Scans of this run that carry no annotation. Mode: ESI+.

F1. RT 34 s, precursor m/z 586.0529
Ion m/z | Rel. Int.
---: | ---:
125.961 | 0.052
331.967 | 0.052
335.186 | 0.054
393.974 | 0.146
455.990 | 0.166
475.995 | 0.136
477.005 | 0.052
494.007 | 0.054
558.016 | 1.000
586.050 | 0.229

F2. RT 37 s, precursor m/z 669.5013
Ion m/z | Rel. Int.
---: | ---:
455.990 | 0.067
477.991 | 0.056
540.002 | 0.166
558.023 | 0.062
601.946 | 0.054
602.023 | 0.137
622.029 | 1.000
623.038 | 0.120
640.976 | 0.045
641.500 | 0.044

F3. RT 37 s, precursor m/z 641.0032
Ion m/z | Rel. Int.
---: | ---:
126.994 | 0.081
250.025 | 0.069
393.975 | 0.070
539.997 | 0.057
541.013 | 0.054
561.998 | 0.135
582.013 | 0.066
602.023 | 1.000
603.041 | 0.126
619.968 | 0.065

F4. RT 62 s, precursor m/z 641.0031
Ion m/z | Rel. Int.
---: | ---:
248.982 | 0.038
337.209 | 0.091
339.211 | 0.048
351.957 | 0.044
393.971 | 0.039
455.986 | 0.121
477.987 | 0.067
518.004 | 0.113
519.994 | 0.050
540.010 | 0.051
562.001 | 0.082
582.024 | 0.113
602.024 | 1.000
603.031 | 0.124
604.026 | 0.055
619.952 | 0.038
622.034 | 0.038
638.979 | 0.046

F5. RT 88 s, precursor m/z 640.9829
Ion m/z | Rel. Int.
---: | ---:
143.082 | 0.061
185.007 | 0.043
321.209 | 0.047
339.216 | 0.100
414.975 | 0.049
517.998 | 0.121
520.003 | 0.043
537.983 | 0.057
540.008 | 0.052
542.023 | 0.066
562.016 | 0.043
582.016 | 0.151
583.021 | 0.049
602.028 | 1.000
603.014 | 0.125
637.977 | 0.072

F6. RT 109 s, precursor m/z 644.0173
Ion m/z | Rel. Int.
---: | ---:
270.987 | 0.046
339.220 | 0.103
518.007 | 0.101
538.005 | 0.078
542.011 | 0.052
562.002 | 0.072
582.020 | 0.127
602.023 | 1.000
603.023 | 0.233
617.974 | 0.067
622.048 | 0.056
639.957 | 0.097
644.008 | 0.346

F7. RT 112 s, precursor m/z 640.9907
Ion m/z | Rel. Int.
---: | ---:
233.005 | 0.046
320.201 | 0.045
339.212 | 0.067
351.961 | 0.050
371.976 | 0.045
373.965 | 0.058
393.987 | 0.125
435.992 | 0.058
477.989 | 0.048
518.015 | 0.065
538.010 | 0.061
540.019 | 0.050
542.002 | 0.061
562.012 | 0.081
578.174 | 0.048
582.023 | 0.128
583.012 | 0.058
601.955 | 0.046
602.025 | 1.000
603.035 | 0.151
617.972 | 0.061
619.966 | 0.076
620.972 | 0.066
622.034 | 0.090
637.970 | 0.049

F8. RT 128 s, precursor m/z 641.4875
Ion m/z | Rel. Int.
---: | ---:
186.958 | 0.045
307.951 | 0.036
310.945 | 0.063
321.199 | 0.039
331.952 | 0.048
339.218 | 0.091
344.004 | 0.038
393.982 | 0.052
455.985 | 0.122
518.009 | 0.061
519.990 | 0.037
538.006 | 0.068
540.004 | 0.075
542.010 | 0.046
562.005 | 0.085
582.009 | 0.084
599.952 | 0.042
602.025 | 1.000
603.028 | 0.201
604.025 | 0.093
622.039 | 0.042
637.966 | 0.044
639.984 | 0.127

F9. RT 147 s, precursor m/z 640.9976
Ion m/z | Rel. Int.
---: | ---:
125.996 | 0.041
145.020 | 0.047
207.967 | 0.043
251.050 | 0.043
333.174 | 0.043
339.223 | 0.126
378.157 | 0.039
393.958 | 0.077
406.759 | 0.043
455.986 | 0.048
518.002 | 0.050
522.003 | 0.050
540.009 | 0.083
562.017 | 0.089
582.013 | 0.150
599.947 | 0.057
602.022 | 1.000
603.028 | 0.244
604.022 | 0.052
619.945 | 0.054
620.985 | 0.045
622.038 | 0.070
637.965 | 0.121
641.003 | 0.054

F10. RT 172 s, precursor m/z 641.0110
Ion m/z | Rel. Int.
---: | ---:
227.022 | 0.039
331.953 | 0.053
337.202 | 0.051
339.219 | 0.104
393.953 | 0.042
423.026 | 0.041
437.968 | 0.050
477.994 | 0.049
518.005 | 0.062
538.000 | 0.089
540.016 | 0.039
562.013 | 0.039
579.952 | 0.041
582.013 | 0.161
583.020 | 0.047
602.020 | 1.000
603.028 | 0.219
619.952 | 0.042
622.025 | 0.039
630.988 | 0.053

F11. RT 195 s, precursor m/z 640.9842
Ion m/z | Rel. Int.
---: | ---:
101.992 | 0.038
235.963 | 0.039
280.977 | 0.041
339.221 | 0.122
352.177 | 0.042
393.956 | 0.062
455.978 | 0.059
517.986 | 0.068
540.004 | 0.048
582.014 | 0.100
602.022 | 1.000
603.028 | 0.246
617.961 | 0.041
619.968 | 0.082
622.035 | 0.040
631.006 | 0.042

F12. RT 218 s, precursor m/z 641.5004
Ion m/z | Rel. Int.
---: | ---:
124.001 | 0.053
373.965 | 0.053
413.972 | 0.089
518.014 | 0.114
522.007 | 0.066
582.025 | 0.256
602.024 | 1.000
603.029 | 0.178
622.028 | 0.056
639.966 | 0.098

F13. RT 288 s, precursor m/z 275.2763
Ion m/z | Rel. Int.
---: | ---:
88.075 | 0.292
99.979 | 0.079
102.088 | 0.075
106.086 | 0.135
201.918 | 0.112
212.237 | 0.083
230.248 | 0.353
256.211 | 0.066
256.264 | 1.000
257.264 | 0.148
275.277 | 0.577

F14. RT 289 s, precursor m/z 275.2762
Ion m/z | Rel. Int.
---: | ---:
88.075 | 0.296
90.904 | 0.045
102.092 | 0.203
106.087 | 0.443
183.909 | 0.060
212.238 | 0.125
213.243 | 0.058
230.249 | 0.265
231.250 | 0.110
256.262 | 1.000
257.263 | 0.294
275.278 | 0.751

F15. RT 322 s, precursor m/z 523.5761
Ion m/z | Rel. Int.
---: | ---:
98.978 | 0.224
105.069 | 1.000
121.064 | 0.260
131.086 | 0.207
140.987 | 0.228
161.013 | 0.199
173.011 | 0.233
179.104 | 0.190
184.073 | 0.276
185.013 | 0.293
219.029 | 0.199
237.040 | 0.212
238.043 | 0.377
363.000 | 0.224
409.161 | 0.435
459.153 | 0.188
477.979 | 0.262

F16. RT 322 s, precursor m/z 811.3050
Ion m/z | Rel. Int.
---: | ---:
129.093 | 0.040
295.156 | 0.040
351.992 | 0.039
409.166 | 0.165
410.174 | 0.036
425.136 | 1.000
425.214 | 0.041
426.138 | 0.211
427.139 | 0.080
443.086 | 0.046
443.137 | 0.039
533.144 | 0.037
622.022 | 0.041

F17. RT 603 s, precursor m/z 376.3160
Ion m/z | Rel. Int.
---: | ---:
123.080 | 0.037
337.206 | 0.060
376.318 | 1.000

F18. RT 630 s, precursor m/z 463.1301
Ion m/z | Rel. Int.
---: | ---:
149.043 | 0.097
167.055 | 0.077
184.949 | 0.088
186.949 | 0.036
207.033 | 0.221
208.034 | 0.037
223.063 | 0.349
224.065 | 0.098
225.043 | 1.000
226.042 | 0.237
227.044 | 0.118
265.025 | 0.082
281.051 | 0.245
282.052 | 0.061
283.036 | 0.090
285.011 | 0.145
286.008 | 0.047
299.061 | 0.857
300.065 | 0.221
301.062 | 0.116
313.205 | 0.031
355.082 | 0.038

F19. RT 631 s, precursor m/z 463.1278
Ion m/z | Rel. Int.
---: | ---:
149.044 | 0.043
167.056 | 0.052
184.952 | 0.057
207.033 | 0.161
208.032 | 0.036
223.063 | 0.504
224.063 | 0.094
225.043 | 1.000
226.044 | 0.233
227.041 | 0.084
266.999 | 0.041
281.051 | 0.302
282.051 | 0.078
283.031 | 0.093
284.031 | 0.041
285.010 | 0.123
286.009 | 0.036
297.082 | 0.033
299.063 | 0.869
300.061 | 0.226
301.060 | 0.094
355.070 | 0.061

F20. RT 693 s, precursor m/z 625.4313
Ion m/z | Rel. Int.
---: | ---:
393.971 | 0.033
475.994 | 0.034
477.988 | 0.056
540.004 | 0.155
541.009 | 0.042
558.016 | 0.047
622.029 | 1.000
623.032 | 0.297

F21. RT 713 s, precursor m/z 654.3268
Ion m/z | Rel. Int.
---: | ---:
115.965 | 0.058
209.111 | 0.066
285.082 | 0.056
295.085 | 0.056
295.115 | 0.086
303.816 | 0.054
337.027 | 0.135
393.087 | 0.165
469.116 | 0.092
525.186 | 0.289
526.189 | 0.067
581.242 | 1.000
582.245 | 0.229
583.238 | 0.077
637.304 | 0.438
638.309 | 0.156
652.444 | 0.075

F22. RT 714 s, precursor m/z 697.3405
Ion m/z | Rel. Int.
---: | ---:
147.119 | 0.071
337.024 | 0.043
393.088 | 0.063
525.187 | 0.102
526.186 | 0.033
581.240 | 0.432
582.248 | 0.096
583.250 | 0.050
637.307 | 0.168
638.307 | 0.063
659.286 | 1.000
660.291 | 0.210

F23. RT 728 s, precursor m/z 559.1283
Ion m/z | Rel. Int.
---: | ---:
123.041 | 0.037
153.126 | 0.035
190.007 | 0.035
190.837 | 0.036
224.072 | 0.046
225.058 | 0.115
226.047 | 0.044
227.038 | 0.059
285.010 | 0.051
294.103 | 0.037
299.053 | 0.035
341.295 | 0.043
356.068 | 0.074
357.068 | 0.036
358.068 | 0.094
360.248 | 0.036
372.010 | 0.036
451.688 | 0.043
559.133 | 1.000

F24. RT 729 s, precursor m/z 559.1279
Ion m/z | Rel. Int.
---: | ---:
168.053 | 0.009
207.034 | 0.017
209.875 | 0.012
210.032 | 0.009
223.064 | 0.042
224.065 | 0.029
225.050 | 0.086
226.050 | 0.026
227.040 | 0.068
229.016 | 0.011
263.136 | 0.010
268.998 | 0.014
283.046 | 0.009
285.014 | 0.017
286.017 | 0.011
287.010 | 0.038
288.011 | 0.019
299.066 | 0.027
300.068 | 0.018
301.061 | 0.041
302.059 | 0.022
355.076 | 0.014
356.072 | 0.019
357.069 | 0.072
358.066 | 0.032
359.071 | 0.027
363.025 | 0.009
559.131 | 1.000

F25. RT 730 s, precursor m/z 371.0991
Ion m/z | Rel. Int.
---: | ---:
149.040 | 0.046
151.023 | 0.031
167.053 | 0.085
168.055 | 0.039
169.035 | 0.101
170.033 | 0.037
225.043 | 0.071
250.966 | 0.079
251.971 | 0.042
265.020 | 0.055
266.969 | 0.036
266.999 | 0.371
268.000 | 0.124
268.979 | 0.312
269.982 | 0.091
270.977 | 0.077
281.050 | 0.118
282.050 | 0.043
283.023 | 0.136
285.009 | 1.000
286.008 | 0.219
287.009 | 0.150
288.004 | 0.031
299.062 | 0.450
300.064 | 0.138
301.055 | 0.047
303.019 | 0.067
355.073 | 0.047

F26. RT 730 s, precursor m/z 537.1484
Ion m/z | Rel. Int.
---: | ---:
147.065 | 0.034
167.057 | 0.054
207.032 | 0.133
208.033 | 0.032
223.063 | 0.518
224.067 | 0.118
225.044 | 0.620
226.042 | 0.160
227.040 | 0.099
267.000 | 0.229
267.998 | 0.089
268.999 | 0.049
281.049 | 0.160
282.051 | 0.043
285.009 | 1.000
286.010 | 0.236
287.007 | 0.185
299.061 | 0.651
300.062 | 0.170
301.057 | 0.069
341.018 | 0.035
344.979 | 0.040
355.071 | 0.838
356.071 | 0.340
357.066 | 0.142
359.022 | 0.035
371.106 | 0.081
373.079 | 0.041

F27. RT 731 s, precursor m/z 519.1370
Ion m/z | Rel. Int.
---: | ---:
147.061 | 0.076
149.048 | 0.200
151.045 | 0.065
167.055 | 0.318
198.919 | 0.044
221.084 | 0.088
225.043 | 0.052
237.939 | 0.048
239.096 | 0.104
241.084 | 0.065
281.020 | 0.048
281.052 | 0.323
282.052 | 0.076
283.029 | 0.137
285.005 | 0.051
299.060 | 1.000
300.061 | 0.150
301.046 | 0.085
313.172 | 0.048
326.965 | 0.071
327.961 | 0.084
342.992 | 0.084
344.975 | 0.296
345.989 | 0.069
346.974 | 0.085
359.026 | 0.105
360.029 | 0.046
415.038 | 0.089

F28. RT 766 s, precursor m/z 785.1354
Ion m/z | Rel. Int.
---: | ---:
184.073 | 1.000
785.145 | 0.157

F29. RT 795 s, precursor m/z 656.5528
Ion m/z | Rel. Int.
---: | ---:
163.075 | 0.033
209.153 | 0.036
254.949 | 0.034
265.109 | 0.029
282.280 | 0.387
283.283 | 0.102
298.290 | 0.030
626.548 | 0.029
638.537 | 0.056
639.508 | 0.035
639.560 | 0.030
656.559 | 1.000

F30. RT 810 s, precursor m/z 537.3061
Ion m/z | Rel. Int.
---: | ---:
102.089 | 0.099
131.081 | 0.047
149.093 | 0.063
153.056 | 0.053
237.112 | 0.049
256.262 | 1.000
274.282 | 0.085
282.276 | 0.144
283.263 | 0.718
284.295 | 0.991
302.309 | 0.062
311.293 | 0.794
537.308 | 0.337

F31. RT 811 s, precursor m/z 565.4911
Ion m/z | Rel. Int.
---: | ---:
107.088 | 0.057
109.102 | 0.079
135.117 | 0.070
140.108 | 0.098
166.159 | 0.133
184.169 | 0.093
194.153 | 0.154
209.081 | 0.054
212.163 | 1.000
213.170 | 0.081
214.167 | 0.054
217.107 | 0.054
230.168 | 0.091
231.158 | 0.064
281.293 | 0.076
282.274 | 0.461
283.281 | 0.152
284.287 | 0.129
299.305 | 0.091
301.290 | 0.090
309.335 | 0.068
310.310 | 0.550
311.308 | 0.158
319.293 | 0.100
327.341 | 0.113
329.140 | 0.055
337.323 | 0.063
341.992 | 0.058

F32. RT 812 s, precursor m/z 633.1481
Ion m/z | Rel. Int.
---: | ---:
223.067 | 0.040
225.049 | 0.072
227.042 | 0.054
227.886 | 0.046
286.004 | 0.043
299.060 | 0.065
300.058 | 0.047
301.063 | 0.076
303.043 | 0.041
317.184 | 0.043
355.070 | 0.056
356.072 | 0.066
357.066 | 0.103
358.067 | 0.078
371.103 | 0.044
633.151 | 1.000

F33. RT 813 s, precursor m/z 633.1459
Ion m/z | Rel. Int.
---: | ---:
167.054 | 0.014
207.029 | 0.014
223.063 | 0.059
224.065 | 0.053
225.045 | 0.033
227.042 | 0.024
228.039 | 0.015
266.999 | 0.013
269.000 | 0.022
283.037 | 0.014
284.052 | 0.013
285.011 | 0.016
286.004 | 0.021
287.008 | 0.046
299.065 | 0.014
300.066 | 0.046
301.060 | 0.048
302.046 | 0.013
355.070 | 0.050
356.074 | 0.037
357.069 | 0.074
358.075 | 0.021
359.048 | 0.017
360.034 | 0.021
360.075 | 0.020
361.032 | 0.022
374.091 | 0.013
633.149 | 1.000

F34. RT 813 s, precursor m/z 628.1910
Ion m/z | Rel. Int.
---: | ---:
149.045 | 0.073
167.055 | 0.097
207.032 | 0.087
223.062 | 0.590
224.065 | 0.133
225.044 | 0.360
266.998 | 0.098
268.001 | 0.054
281.050 | 0.126
282.053 | 0.054
285.010 | 0.491
286.010 | 0.138
287.005 | 0.050
299.062 | 0.600
300.062 | 0.163
301.057 | 0.100
341.018 | 0.112
355.069 | 1.000
356.071 | 0.325
357.069 | 0.162
359.028 | 0.213
360.029 | 0.081
361.027 | 0.049
371.098 | 0.192
372.098 | 0.056
373.086 | 0.072
429.091 | 0.079
430.081 | 0.046

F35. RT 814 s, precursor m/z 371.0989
Ion m/z | Rel. Int.
---: | ---:
147.066 | 0.051
149.048 | 0.033
151.024 | 0.048
167.055 | 0.142
169.035 | 0.074
207.030 | 0.033
225.043 | 0.046
227.030 | 0.046
250.967 | 0.038
265.022 | 0.085
267.001 | 0.382
267.995 | 0.077
268.975 | 0.273
269.984 | 0.055
270.976 | 0.068
281.049 | 0.122
283.032 | 0.148
284.035 | 0.067
285.010 | 1.000
286.008 | 0.251
287.007 | 0.078
299.061 | 0.314
300.062 | 0.083
301.055 | 0.042
303.020 | 0.079
355.076 | 0.031

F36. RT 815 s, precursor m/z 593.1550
Ion m/z | Rel. Int.
---: | ---:
147.065 | 0.104
149.043 | 0.226
167.056 | 0.256
221.083 | 0.213
222.085 | 0.112
225.037 | 0.141
239.096 | 0.477
240.096 | 0.174
241.089 | 0.075
266.999 | 0.490
281.048 | 0.128
285.010 | 0.908
286.013 | 0.244
287.011 | 0.094
299.064 | 0.555
300.069 | 0.158
301.055 | 0.100
303.014 | 0.062
344.978 | 0.098
355.069 | 1.000
356.069 | 0.206
357.066 | 0.213
373.076 | 0.078
400.991 | 0.151
401.991 | 0.099
416.037 | 0.066
418.993 | 0.242
420.989 | 0.088

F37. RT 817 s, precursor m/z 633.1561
Ion m/z | Rel. Int.
---: | ---:
149.043 | 0.017
153.055 | 0.016
223.065 | 0.056
224.060 | 0.015
225.054 | 0.039
226.045 | 0.018
227.040 | 0.051
267.000 | 0.031
283.042 | 0.015
285.013 | 0.044
286.009 | 0.031
287.008 | 0.023
288.005 | 0.016
299.065 | 0.075
300.060 | 0.047
301.059 | 0.033
302.061 | 0.032
303.057 | 0.016
355.067 | 0.063
356.062 | 0.055
357.066 | 0.122
358.066 | 0.047
359.045 | 0.018
361.029 | 0.031
372.090 | 0.019
373.088 | 0.016
431.086 | 0.015
633.148 | 1.000

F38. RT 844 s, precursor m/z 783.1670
Ion m/z | Rel. Int.
---: | ---:
127.027 | 0.050
184.074 | 1.000
252.005 | 0.061
279.121 | 0.056
313.283 | 0.052
341.152 | 0.060
502.253 | 0.051
783.169 | 0.620

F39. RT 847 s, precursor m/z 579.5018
Ion m/z | Rel. Int.
---: | ---:
95.084 | 0.092
180.176 | 0.122
181.158 | 0.106
198.187 | 0.105
199.189 | 0.057
208.168 | 0.065
226.179 | 1.000
227.143 | 0.054
227.182 | 0.215
244.193 | 0.068
319.302 | 0.157
336.325 | 0.105
337.317 | 0.078

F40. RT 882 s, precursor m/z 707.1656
Ion m/z | Rel. Int.
---: | ---:
134.979 | 0.064
146.088 | 0.048
169.030 | 0.043
184.077 | 0.147
205.163 | 0.036
223.062 | 0.063
225.048 | 0.053
285.000 | 0.037
287.005 | 0.067
299.063 | 0.061
300.070 | 0.061
301.054 | 0.060
355.078 | 0.052
356.066 | 0.049
357.077 | 0.067
358.072 | 0.039
360.038 | 0.056
362.024 | 0.048
439.204 | 0.045
495.271 | 0.077
534.525 | 0.110
551.323 | 0.067
551.352 | 0.054
575.513 | 0.057
597.494 | 0.129
607.400 | 0.065
608.382 | 0.036
707.168 | 1.000

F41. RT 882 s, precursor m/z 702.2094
Ion m/z | Rel. Int.
---: | ---:
149.046 | 0.134
167.057 | 0.178
184.075 | 0.186
195.007 | 0.067
207.031 | 0.089
223.064 | 0.652
224.062 | 0.169
225.045 | 0.388
281.054 | 0.146
285.011 | 0.294
286.009 | 0.148
299.060 | 0.521
341.025 | 0.209
355.070 | 1.000
356.068 | 0.523
357.070 | 0.366
359.026 | 0.614
360.037 | 0.106
361.031 | 0.101
371.099 | 0.227
372.101 | 0.120
373.075 | 0.095
416.050 | 0.067
429.086 | 0.246
430.088 | 0.103
431.089 | 0.077
575.506 | 0.103
671.382 | 0.076

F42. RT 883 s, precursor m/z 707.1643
Ion m/z | Rel. Int.
---: | ---:
134.982 | 0.024
184.073 | 0.029
223.064 | 0.056
224.063 | 0.028
225.054 | 0.038
227.043 | 0.023
285.012 | 0.032
287.002 | 0.024
299.064 | 0.038
300.061 | 0.044
301.060 | 0.033
343.026 | 0.021
355.073 | 0.045
356.068 | 0.072
357.068 | 0.101
358.065 | 0.020
359.030 | 0.045
359.068 | 0.022
360.025 | 0.041
361.025 | 0.043
362.024 | 0.016
372.098 | 0.022
373.099 | 0.021
429.092 | 0.016
431.084 | 0.023
495.265 | 0.026
551.324 | 0.023
707.169 | 1.000

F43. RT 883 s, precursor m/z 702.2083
Ion m/z | Rel. Int.
---: | ---:
149.046 | 0.075
167.053 | 0.065
184.072 | 0.054
223.064 | 0.461
224.066 | 0.094
225.043 | 0.215
226.047 | 0.039
266.999 | 0.087
281.048 | 0.126
285.010 | 0.260
286.009 | 0.076
287.010 | 0.047
297.082 | 0.099
299.062 | 0.521
300.065 | 0.073
301.061 | 0.063
341.016 | 0.149
343.015 | 0.046
355.069 | 1.000
356.070 | 0.263
357.068 | 0.148
359.027 | 0.434
360.028 | 0.140
361.029 | 0.063
371.104 | 0.173
372.103 | 0.049
429.087 | 0.174
430.087 | 0.074

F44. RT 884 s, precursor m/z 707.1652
Ion m/z | Rel. Int.
---: | ---:
167.055 | 0.019
184.071 | 0.012
223.063 | 0.053
224.064 | 0.016
225.058 | 0.027
227.040 | 0.014
266.997 | 0.016
268.997 | 0.014
281.052 | 0.017
285.010 | 0.032
286.010 | 0.020
287.005 | 0.034
299.062 | 0.052
300.062 | 0.025
301.057 | 0.039
355.069 | 0.070
356.070 | 0.064
357.068 | 0.094
358.068 | 0.032
359.026 | 0.033
359.065 | 0.011
360.030 | 0.024
361.027 | 0.038
362.025 | 0.020
371.102 | 0.012
373.099 | 0.016
431.085 | 0.020
707.169 | 1.000

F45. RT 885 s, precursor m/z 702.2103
Ion m/z | Rel. Int.
---: | ---:
149.046 | 0.087
167.056 | 0.087
223.063 | 0.507
224.064 | 0.075
225.044 | 0.265
226.043 | 0.053
266.998 | 0.088
281.050 | 0.132
282.055 | 0.046
285.010 | 0.432
286.011 | 0.079
297.082 | 0.099
299.062 | 0.569
300.063 | 0.164
301.059 | 0.086
341.017 | 0.146
342.020 | 0.048
355.070 | 1.000
356.071 | 0.354
357.067 | 0.163
359.029 | 0.461
360.030 | 0.146
361.026 | 0.092
371.101 | 0.197
372.101 | 0.063
373.086 | 0.056
429.089 | 0.195
430.089 | 0.081

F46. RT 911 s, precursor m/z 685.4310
Ion m/z | Rel. Int.
---: | ---:
575.505 | 0.006
685.434 | 1.000

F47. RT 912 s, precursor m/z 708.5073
Ion m/z | Rel. Int.
---: | ---:
134.980 | 0.048
383.136 | 0.056
439.202 | 0.198
440.203 | 0.035
495.167 | 0.045
495.267 | 0.711
496.268 | 0.287
497.278 | 0.080
551.329 | 1.000
552.331 | 0.305
553.329 | 0.076
597.481 | 0.055
607.390 | 0.747
608.395 | 0.293
609.392 | 0.056
663.453 | 0.515
664.458 | 0.273
665.459 | 0.043

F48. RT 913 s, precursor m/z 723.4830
Ion m/z | Rel. Int.
---: | ---:
439.201 | 0.031
495.266 | 0.168
496.270 | 0.056
551.329 | 0.135
552.330 | 0.062
607.389 | 0.120
608.391 | 0.058
663.454 | 0.050
685.435 | 1.000
686.439 | 0.203

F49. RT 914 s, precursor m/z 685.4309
Ion m/z | Rel. Int.
---: | ---:
685.435 | 1.000

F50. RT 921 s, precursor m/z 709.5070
Ion m/z | Rel. Int.
---: | ---:
439.203 | 0.189
440.211 | 0.054
495.264 | 1.000
496.270 | 0.319
497.271 | 0.041
551.327 | 0.854
552.331 | 0.309
553.335 | 0.063
607.392 | 0.726
608.395 | 0.267
609.400 | 0.057
647.418 | 0.036
663.452 | 0.412
664.455 | 0.196
665.462 | 0.063

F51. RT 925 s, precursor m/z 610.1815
Ion m/z | Rel. Int.
---: | ---:
137.096 | 0.059
149.045 | 0.233
167.055 | 0.249
169.048 | 0.062
207.034 | 0.080
221.085 | 0.338
239.096 | 0.593
240.094 | 0.093
266.992 | 0.099
268.988 | 0.066
281.053 | 0.114
283.039 | 0.080
283.268 | 0.068
285.010 | 0.756
286.014 | 0.178
299.059 | 0.398
300.066 | 0.114
301.061 | 0.103
344.974 | 0.122
355.069 | 1.000
356.071 | 0.458
357.063 | 0.174
400.984 | 0.148
402.014 | 0.061
415.038 | 0.221
418.997 | 0.235
420.003 | 0.067
439.195 | 0.082

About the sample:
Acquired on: maXis
Run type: blank
Data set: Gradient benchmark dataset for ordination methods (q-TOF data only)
